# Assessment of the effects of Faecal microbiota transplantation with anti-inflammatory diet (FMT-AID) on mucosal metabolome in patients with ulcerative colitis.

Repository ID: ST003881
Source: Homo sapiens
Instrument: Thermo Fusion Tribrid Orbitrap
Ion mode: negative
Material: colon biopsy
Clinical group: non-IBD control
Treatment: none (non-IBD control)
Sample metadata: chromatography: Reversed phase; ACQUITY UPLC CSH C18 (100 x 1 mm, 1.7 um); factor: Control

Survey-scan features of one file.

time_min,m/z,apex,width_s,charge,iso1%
1.22,441.0918,1.4e4,9,-,-
1.22,355.0457,1.4e4,11,-,-
1.22,348.9709,1.4e4,27,-,-
1.22,243.9683,1.3e4,9,-,-
1.22,279.0902,1.3e4,11,-,-
1.25,398.9981,3.4e4,14,-,-
1.25,138.9332,3.1e4,16,-,-
1.25,443.1075,2.8e4,12,-,-
1.25,355.0549,2.1e4,7,-,-
1.25,164.8393,2.0e4,11,-,-
1.25,249.8661,1.7e4,25,-,-
1.25,399.0812,1.6e4,12,-,-
1.25,369.9243,1.6e4,9,-,-
1.25,383.8876,1.5e4,34,-,-
1.25,341.0798,1.4e4,7,-,-
1.25,405.9010,1.4e4,9,-,-
1.25,199.8100,1.2e4,9,-,-
1.25,544.1191,1.1e4,7,-,-
1.25,152.0023,1.0e4,16,-,-
1.28,208.9536,4.4e4,30,-,-
1.28,366.0575,2.5e4,12,-,-
1.28,367.9274,2.1e4,12,-,-
1.28,279.0469,2.0e4,12,-,-
1.28,211.8939,1.9e4,34,-,-
1.28,210.9507,1.6e4,25,-,-
1.28,403.9040,1.5e4,7,-,-
1.28,159.8600,1.5e4,46,-,-
1.28,169.8994,1.5e4,23,-,-
1.28,140.9303,9.5e3,12,-,-
1.31,217.8834,3.4e4,28,-,-
1.31,241.7580,3.1e4,34,-,-
1.31,195.8154,2.2e4,27,-,-
1.31,251.8631,1.8e4,23,-,-
1.31,89.0274,9.8e3,34,-,-
1.31,328.0622,8.3e3,9,-,-
1.31,206.9379,8.2e3,12,-,-
1.34,89.0152,3.4e4,14,-,-
1.34,89.0263,3.3e4,16,-,-
1.34,138.8899,1.1e4,9,-,-
1.34,255.8164,7.8e3,11,-,-
1.37,157.8628,3.4e4,58,-,-
1.37,197.8025,2.3e4,5,-,-
1.37,154.8687,2.2e4,44,-,-
1.37,208.8670,2.1e4,27,-,-
1.37,136.9176,1.9e4,32,-,-
1.37,218.8959,1.4e4,21,-,-
1.37,224.8428,1.2e4,23,-,-
1.37,318.9966,1.0e4,21,-,-
1.37,286.8433,9.0e3,11,-,-
1.40,221.8345,1.0e5,32,-,-
1.40,223.8316,7.0e4,32,-,-
1.40,261.8054,4.5e4,44,-,-
1.40,206.8700,3.2e4,30,-,-
1.40,243.7553,1.9e4,35,-,-
1.40,192.9700,1.4e4,19,-,-
1.40,151.8741,1.3e4,25,-,-
1.40,176.8367,1.3e4,36,-,-
1.40,207.8114,1.2e4,19,-,-
1.40,341.7935,1.1e4,11,-,-
1.40,225.8286,1.1e4,21,-,-
1.40,318.7045,9.8e3,11,-,-
1.43,252.9054,3.9e4,30,-,-
1.43,268.8704,3.2e4,42,-,-
1.43,336.8876,2.5e4,16,-,-
1.43,314.8964,2.2e4,28,-,-
1.43,239.7604,1.8e4,32,-,-
1.43,194.9276,1.3e4,71,-,-
1.43,270.8675,1.2e4,25,-,-
1.43,316.7074,1.2e4,36,-,-
1.43,283.8348,1.2e4,11,-,-
1.43,297.7334,9.1e3,12,-,-
1.46,216.8988,3.7e4,35,-,-
1.46,274.8874,3.0e4,21,-,-
1.46,231.8633,2.4e4,23,-,-
1.46,212.8869,2.4e4,32,-,-
1.46,96.9806,2.1e4,14,-,-
1.46,195.8057,2.0e4,21,-,-
1.46,91.0130,1.7e4,39,-,-
1.46,156.8657,1.5e4,27,-,-
1.46,214.8841,1.5e4,37,-,-
1.46,259.0693,1.2e4,14,-,-
1.46,233.8605,9.5e3,14,-,-
1.46,161.9136,9.0e3,21,-,-
1.46,336.8784,7.5e3,7,-,-
1.49,216.9191,4.8e4,23,-,-
1.49,164.9570,4.8e4,23,-,-
1.49,278.8992,1.4e4,28,-,-
1.49,260.9252,1.4e4,23,-,-
1.49,316.8540,9.7e3,9,-,-
1.49,172.9856,9.6e3,12,-,-
1.49,166.0179,9.5e3,36,-,-
1.49,436.9402,9.0e3,14,-,-
1.49,385.8847,7.5e3,12,-,-
1.52,420.0217,7.1e4,14,-,-
1.52,208.9832,4.8e4,28,-,-
1.52,306.0768,3.8e4,12,-,-
1.52,318.9783,3.2e4,39,-,-
1.52,300.0257,2.5e4,12,-,-
1.52,96.9715,2.3e4,16,-,-
1.52,275.8896,2.1e4,30,-,-
1.52,613.1407,1.6e4,30,-,-
1.52,239.9130,1.5e4,11,-,-
1.52,181.9472,1.5e4,21,-,-
1.52,225.9152,1.4e4,25,-,-
1.52,270.9539,1.2e4,23,-,-
1.52,582.0750,1.2e4,7,-,-
1.52,434.0709,9.1e3,12,-,-
1.52,294.0000,9.0e3,9,-,-
1.52,278.8897,8.5e3,16,-,-
1.55,157.0118,6.0e4,11,-,-
1.55,223.9181,3.9e4,12,-,-
1.55,148.9800,3.7e4,12,-,-
1.55,218.9825,3.2e4,12,-,-
1.55,233.9470,2.4e4,11,-,-
1.55,208.9739,1.9e4,9,-,-
1.55,179.8420,1.7e4,23,-,-
1.55,238.0255,1.5e4,12,-,-
1.55,347.9108,1.5e4,32,-,-
1.55,122.8941,1.2e4,50,-,-
1.55,285.0191,7.9e3,12,-,-
1.58,105.0192,1.1e5,9,-,-
1.58,316.9813,1.0e5,37,-,-
1.58,125.8731,5.3e4,53,-,-
1.58,180.0666,3.5e4,14,-,-
1.58,140.0117,2.6e4,74,-,-
1.58,241.8923,1.5e4,21,-,-
1.58,248.0542,1.3e4,9,-,-
1.58,380.0036,1.3e4,21,-,-
1.58,189.0212,1.2e4,114,-,-
1.58,239.9032,8.4e3,9,-,-
1.58,138.9801,7.5e3,21,-,-
1.61,286.9707,2.1e4,20,-,-
1.61,187.8737,1.3e4,25,-,-
1.61,378.9722,1.2e4,18,-,-
1.61,126.9049,1.1e4,34,-,-
1.61,231.9996,1.1e4,23,-,-
1.61,156.0302,8.4e3,18,-,-
1.61,246.0467,7.4e3,9,-,-
1.61,166.0510,7.3e3,9,-,-
1.64,197.8027,3.6e4,20,-,-
1.64,327.0101,3.2e4,14,-,-
1.64,272.0002,2.9e4,87,-,-
1.64,222.8299,2.7e4,30,-,-
1.64,224.8270,2.5e4,27,-,-
1.64,217.0831,1.9e4,23,-,-
1.64,199.8995,1.4e4,32,-,-
1.64,186.0773,7.6e3,27,-,-
1.67,225.8974,9.5e4,34,-,-
1.67,173.5386,3.0e4,28,-,-
1.67,227.8945,2.8e4,34,-,-
1.67,226.9495,2.0e4,16,-,-
1.67,229.8744,1.5e4,34,-,-
1.67,427.0512,1.1e4,14,-,-
1.67,271.0227,7.2e3,27,-,-
1.67,171.1027,7.0e3,18,-,-
1.67,145.0870,6.5e3,20,-,-
1.67,164.0353,6.3e3,14,-,-
1.70,224.9799,4.7e4,9,-,-
1.70,441.6815,4.4e4,23,-,-
1.70,197.9024,4.4e4,34,-,-
1.70,439.6845,4.3e4,23,-,-
1.70,266.9466,3.4e4,9,-,-
1.70,264.9887,3.0e4,12,-,-
1.70,443.6785,3.0e4,21,-,-
1.70,135.9019,2.5e4,39,-,-
1.70,197.7769,2.5e4,34,-,-
1.70,335.0498,2.4e4,7,-,-
1.70,195.7805,2.0e4,44,-,-
1.70,199.8003,1.6e4,21,-,-
1.70,437.6875,1.6e4,20,-,-
1.70,244.0941,1.6e4,16,-,-
1.70,202.9979,1.5e4,7,-,-
1.70,195.8430,1.3e4,25,-,-
1.70,168.0181,1.2e4,7,-,-
1.70,165.8440,1.2e4,34,-,-
1.70,256.9965,1.2e4,37,-,-
1.70,286.9802,1.1e4,9,-,-
1.70,241.7935,1.1e4,23,-,-
1.70,445.6755,1.0e4,20,-,-
1.70,140.9303,1.0e4,12,-,-
1.70,158.8466,9.0e3,37,-,-
1.70,213.8735,8.2e3,16,-,-
1.70,141.0557,7.5e3,20,-,-
1.70,260.7675,7.5e3,16,-,-
1.70,141.0193,6.8e3,14,-,-
1.73,196.8115,9.5e4,48,1,10
1.73,203.7991,4.3e4,48,-,-
1.73,166.9244,4.1e4,35,-,-
1.73,195.8070,3.2e4,20,-,-
1.73,195.8164,3.2e4,39,-,-
1.73,211.8309,1.5e4,28,-,-
1.73,311.0380,1.3e4,30,-,-
1.73,226.9769,1.3e4,7,-,-
1.73,358.0081,1.3e4,18,-,-
1.73,222.8861,1.2e4,23,-,-
1.73,181.9175,1.2e4,27,-,-
1.73,206.8402,1.2e4,27,-,-
1.73,208.8373,1.1e4,32,-,-
1.73,469.7129,1.1e4,20,-,-
1.73,166.8349,1.0e4,16,-,-
